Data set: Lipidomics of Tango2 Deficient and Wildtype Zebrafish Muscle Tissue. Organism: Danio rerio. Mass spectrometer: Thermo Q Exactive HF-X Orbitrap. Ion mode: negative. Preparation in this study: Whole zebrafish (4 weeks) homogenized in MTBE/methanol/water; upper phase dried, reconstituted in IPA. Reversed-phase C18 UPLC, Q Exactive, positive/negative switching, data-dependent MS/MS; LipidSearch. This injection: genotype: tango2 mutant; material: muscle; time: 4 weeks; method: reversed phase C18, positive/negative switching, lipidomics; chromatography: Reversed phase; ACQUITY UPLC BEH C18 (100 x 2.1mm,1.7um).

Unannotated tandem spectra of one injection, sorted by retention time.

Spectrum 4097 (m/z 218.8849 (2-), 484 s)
5-30%: m/z 60.923,62.312,67.667,69.060,77.353,91.554,112.305,132.990,160.842,170.988,175.037,185.401,190.993,199.018
above 30% of base peak: m/z 174.990,178.993,198.983,199.000,215.056

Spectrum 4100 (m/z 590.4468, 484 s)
below 5%: m/z 51.968,152.996,355.877,556.325,587.305
5-30%: m/z 60.896,80.964,350.238
above 30% of base peak: m/z 215.119,590.446

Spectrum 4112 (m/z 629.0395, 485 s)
below 5%: m/z 60.931,60.934,63.087,132.920,362.239,398.673,609.030
5-30%: m/z 215.019
above 30% of base peak: m/z 629.040

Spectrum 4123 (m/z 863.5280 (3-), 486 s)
5-30%: m/z 646.137,663.930,2094.017,2371.008
above 30% of base peak: m/z 215.074,215.100,435.018

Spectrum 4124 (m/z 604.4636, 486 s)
5-30%: m/z 60.908,60.911,80.964,85.904,130.100,215.059,221.781,333.212,370.992,392.249
above 30% of base peak: m/z 215.084,350.238,604.463

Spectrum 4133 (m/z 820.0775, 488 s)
5-30%: m/z 107.844,117.993,191.773,205.055,232.199,240.854,313.958,532.011,702.001
above 30% of base peak: m/z 60.930,820.067

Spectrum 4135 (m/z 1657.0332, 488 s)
5-30%: m/z 115.824,145.976,223.272,284.462,587.827,709.678
above 30% of base peak: m/z 152.995,301.704,327.231,463.225,481.239,702.476

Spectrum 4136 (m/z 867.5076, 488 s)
5-30%: m/z 101.986,190.928,265.904
above 30% of base peak: m/z 60.928,78.958,152.995,241.013,251.802,267.235,329.251,702.417

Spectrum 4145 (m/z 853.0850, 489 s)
5-30%: m/z 60.928,78.958,169.987,211.127,301.217,374.393,427.718,526.161,851.325
above 30% of base peak: m/z 60.932,152.996,853.084

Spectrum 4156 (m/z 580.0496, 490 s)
below 5%: m/z 60.932,491.052,559.037,560.050
5-30%: m/z 367.035
above 30% of base peak: m/z 580.051

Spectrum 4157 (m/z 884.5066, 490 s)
5-30%: m/z 157.952,172.846,246.036,283.245,327.236,605.272,702.562,884.516
above 30% of base peak: m/z 78.958,152.995,159.004,574.277

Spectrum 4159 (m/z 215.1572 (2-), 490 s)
5-30%: m/z 60.938,80.625,88.258,113.615,116.995,125.275,128.995,139.088,153.128,157.862,164.996,170.943,197.118
above 30% of base peak: m/z 125.872,166.992,182.859,194.988,195.007

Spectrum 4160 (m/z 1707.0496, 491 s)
5-30%: m/z 121.547,126.507,131.958,132.307,156.957,195.114,257.058,283.242,301.650,328.234,380.201,455.166,464.230,481.236,568.915,627.052,711.933,712.071,791.465,1386.777,1515.415,1611.395
above 30% of base peak: m/z 152.995,327.234,463.226

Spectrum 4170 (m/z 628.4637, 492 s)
below 5%: m/z 79.956
5-30%: m/z 628.464
above 30% of base peak: m/z 362.238

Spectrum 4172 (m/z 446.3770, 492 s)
below 5%: m/z 162.839,215.822,428.368
5-30%: m/z 163.076
above 30% of base peak: m/z 446.377

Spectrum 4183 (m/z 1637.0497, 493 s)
5-30%: m/z 120.774,140.012,196.038,284.243,302.218,328.235,498.258,808.502,956.197
above 30% of base peak: m/z 283.241,301.218,327.233,712.619

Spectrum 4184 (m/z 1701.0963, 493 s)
5-30%: m/z 141.669,208.811,224.068,277.189,278.219,283.241,301.651,328.235,537.645,812.532,813.531,1270.047
above 30% of base peak: m/z 277.218,327.234,712.662

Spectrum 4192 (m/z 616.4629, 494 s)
below 5%: m/z 218.666
5-30%: m/z 616.462
above 30% of base peak: m/z 350.238

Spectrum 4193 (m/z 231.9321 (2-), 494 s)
below 5%: m/z 60.580,69.296,103.782,114.948,137.897
5-30%: m/z 60.577,84.938,85.945,101.940,113.941,128.928,141.936,144.923,147.946,157.930,218.924,219.076,219.101
above 30% of base peak: m/z 99.925,100.933,115.920,116.928,129.936,142.943,143.951,175.941,186.934,187.942

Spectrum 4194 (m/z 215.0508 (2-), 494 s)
below 5%: m/z 51.396,58.522,73.534
5-30%: m/z 60.577,77.813,101.998,116.995,125.872,128.995,153.129,157.862,159.042,167.009,171.102,186.999,195.007,195.025,197.118,219.094
above 30% of base peak: m/z 166.992,182.859,194.987

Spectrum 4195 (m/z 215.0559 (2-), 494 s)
5-30%: m/z 66.410,92.194,109.692,116.995,128.995,153.129,157.863,159.042,167.006,175.000,187.000,195.006,197.118,219.090
above 30% of base peak: m/z 125.872,166.992,182.859,194.987

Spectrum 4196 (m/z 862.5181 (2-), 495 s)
above 30% of base peak: m/z 121.893,126.206,194.691,237.935,257.047,281.421,301.704,326.057,367.013,435.017,455.196,702.331

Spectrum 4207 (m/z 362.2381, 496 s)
below 5%: m/z 60.930,78.985,80.964,302.987,345.212
5-30%: m/z 79.956
above 30% of base peak: m/z 362.238

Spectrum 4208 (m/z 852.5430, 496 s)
5-30%: m/z 60.925,60.929,78.958,152.995,213.014,301.216,320.866,342.021,465.213,507.895,702.231,702.349,704.077,736.201
above 30% of base peak: m/z 277.218,307.229

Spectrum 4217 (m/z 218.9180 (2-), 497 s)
5-30%: m/z 56.487,57.822,59.315,66.288,118.657,126.444,132.989,142.992,156.824,158.894,171.005,175.037
above 30% of base peak: m/z 60.930,160.842,170.988,174.990,178.993,190.993,198.983,198.999

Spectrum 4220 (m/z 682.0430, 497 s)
below 5%: m/z 95.874,108.937,364.691
5-30%: m/z 60.927,60.930,143.011,650.055
above 30% of base peak: m/z 213.014,453.034,682.042

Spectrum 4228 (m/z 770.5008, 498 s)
5-30%: m/z 78.005,78.958,104.990,168.042,465.033,689.635
above 30% of base peak: m/z 215.166,215.192,247.171,255.233

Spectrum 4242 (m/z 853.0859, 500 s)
5-30%: m/z 60.931,60.934,61.987,71.083,78.958,126.897,128.144,152.995,162.158,213.014,278.222,301.220,308.235,350.686,475.419,702.969,771.855
above 30% of base peak: m/z 277.218,307.229,853.090

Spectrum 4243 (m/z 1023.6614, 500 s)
5-30%: m/z 89.025,113.023,350.754,643.037,702.012,973.010,1023.656
above 30% of base peak: m/z 87.008,290.089

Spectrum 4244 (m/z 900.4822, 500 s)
5-30%: m/z 80.903,104.066,205.983,270.010,283.241,327.234,463.230,590.247,658.874,702.080
above 30% of base peak: m/z 78.958,152.996
